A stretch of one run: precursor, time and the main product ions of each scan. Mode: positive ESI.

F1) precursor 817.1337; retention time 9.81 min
strong (>30%): 519.4370 521.4531 534.5272 543.4382 549.4897 575.5006 577.5261 799.6787
medium (5-30%): 495.4329 547.4673

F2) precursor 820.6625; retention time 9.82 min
strong (>30%): 520.4446 521.4507 522.4591 523.4631 546.4592 547.4652 548.4758 549.4781 575.4950 603.5252

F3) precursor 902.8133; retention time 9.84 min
strong (>30%): 102.1289 902.8069
weak (<5%): 575.5090 577.5330 601.5154 603.5204 603.5510 605.5107 619.5062 619.5413

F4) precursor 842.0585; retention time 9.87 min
strong (>30%): 250.2597 495.4322 523.4707 543.4358 544.5412 563.4935 569.4590 599.5062 824.7349 824.7875

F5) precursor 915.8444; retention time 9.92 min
strong (>30%): 88.1140 603.5339 604.5378 898.7531
medium (5-30%): 89.1171 578.5243 601.5286 602.5236 616.5004
weak (<5%): 615.4915

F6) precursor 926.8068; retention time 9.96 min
strong (>30%): 926.8036
medium (5-30%): 599.4996 601.5135 909.7509
weak (<5%): 74.0982 597.4918 627.4974 629.5160 879.7446 896.7569

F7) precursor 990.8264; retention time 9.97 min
strong (>30%): 88.1141 973.6678 973.7652
medium (5-30%): 521.4492 548.4716 550.4822 673.6066 972.6864

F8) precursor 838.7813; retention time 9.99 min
strong (>30%): 88.1136 838.7781
medium (5-30%): 521.4520 523.4672 524.4752 549.4868 550.4839 551.5089 577.5181 579.5372

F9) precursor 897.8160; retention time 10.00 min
strong (>30%): 598.4886 599.5005 600.5034 602.5193 880.7419
medium (5-30%): 576.5048 597.4851 601.5166 626.5193 862.7320

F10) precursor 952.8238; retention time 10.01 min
strong (>30%): 952.8232
medium (5-30%): 603.5201
weak (<5%): 74.0977 100.1133 574.4907 575.5126 576.5070 605.5311 634.5887 901.7448

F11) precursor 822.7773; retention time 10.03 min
strong (>30%): 522.4586 523.4637 524.4747 525.4781 548.4742 549.4788 550.4899 551.4924 576.5054 577.5092

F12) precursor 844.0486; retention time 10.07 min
strong (>30%): 544.5331 548.4766 549.4786 571.4595
medium (5-30%): 578.5200 601.5055

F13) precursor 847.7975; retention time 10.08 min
strong (>30%): 547.4722 548.4755 549.4871 550.4898 573.4872 574.4905 575.5023 576.5051 602.5225 830.7303

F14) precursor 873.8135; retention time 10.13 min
strong (>30%): 573.4862 574.4893 575.5007 576.5034 599.5014 600.5044 602.5197 856.7430
medium (5-30%): 578.5206 601.5172

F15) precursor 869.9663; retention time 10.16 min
strong (>30%): 264.2683 572.5751 575.4901 612.6133
medium (5-30%): 265.2712 572.4823 587.5177 613.6251

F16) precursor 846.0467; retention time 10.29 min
strong (>30%): 548.4691 549.4905 550.4981 573.4814 573.4999 574.4838 574.4973 575.5010 600.5095 828.7265

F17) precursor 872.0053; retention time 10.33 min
strong (>30%): 574.4892 575.5054 576.4973 576.5212 598.4821 599.5044 600.5012 854.7033 854.7328
medium (5-30%): 550.4898

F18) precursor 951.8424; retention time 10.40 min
strong (>30%): 601.5180 602.5222 603.5320 604.5349 651.5299 652.5358 654.5476 934.7876
medium (5-30%): 576.5123 653.5486

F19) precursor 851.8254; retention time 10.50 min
strong (>30%): 552.5062 577.5182 578.5214
medium (5-30%): 551.5034
weak (<5%): 239.2369 549.4875 550.4913 580.5359 606.5538 834.7615

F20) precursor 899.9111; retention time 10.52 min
strong (>30%): 551.5046 552.5064 578.5213 599.5016 600.5052 601.5175 602.5219 603.5344 626.5233 882.7616

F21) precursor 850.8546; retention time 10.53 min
strong (>30%): 551.5013 577.5161
medium (5-30%): 549.4872
weak (<5%): 239.2371 265.2530 313.2737 579.5318 605.5477 833.7586

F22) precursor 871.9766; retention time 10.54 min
strong (>30%): 551.5024 577.5192 589.5228 600.5048 601.5162
medium (5-30%): 549.4694 574.4833 575.5048 615.5305 854.7184

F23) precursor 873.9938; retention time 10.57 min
strong (>30%): 574.4947 575.5030 576.5043 600.5054 856.7443
medium (5-30%): 573.4888 578.5111 599.5037 602.5186 856.7741

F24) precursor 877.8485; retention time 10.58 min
strong (>30%): 577.5163 578.5196 603.5323 604.5359
medium (5-30%): 576.5059 605.5505 860.7762
weak (<5%): 265.2523 575.5033 606.5508

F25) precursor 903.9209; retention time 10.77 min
strong (>30%): 603.5333 604.5370
medium (5-30%): 601.5174 602.5207 605.5486 606.5524 886.7900
weak (<5%): 576.5056 578.5200 630.5522

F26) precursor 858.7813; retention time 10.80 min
strong (>30%): 601.5224 858.7822
medium (5-30%): 313.2789 573.4811 575.5051 575.5272 601.5000 601.5608
weak (<5%): 240.2722

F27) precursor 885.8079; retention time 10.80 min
strong (>30%): 599.5153 600.5066 601.5089 602.5072 627.5381 628.5312
medium (5-30%): 241.2829 602.5236 628.5552 628.5773

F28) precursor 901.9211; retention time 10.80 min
strong (>30%): 601.5193 602.5199 604.5356
medium (5-30%): 600.5104 603.5278 884.7567 884.7828
weak (<5%): 576.5003 605.5549 898.8652

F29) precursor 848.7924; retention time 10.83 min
strong (>30%): 549.4813 575.5008 577.5173
medium (5-30%): 551.5031 603.5364
weak (<5%): 563.5429 576.4987 589.5424 831.7296 831.7651

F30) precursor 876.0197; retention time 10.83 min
strong (>30%): 575.5023 576.5063 577.5184 578.5219 601.5170 602.5210
medium (5-30%): 603.5311 604.5375 858.7603
weak (<5%): 590.5628

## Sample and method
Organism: Homo sapiens
Material: white adipose tissue
Dose: 1 uM
Time: 7 days
Method: positive ion mode
Dataset: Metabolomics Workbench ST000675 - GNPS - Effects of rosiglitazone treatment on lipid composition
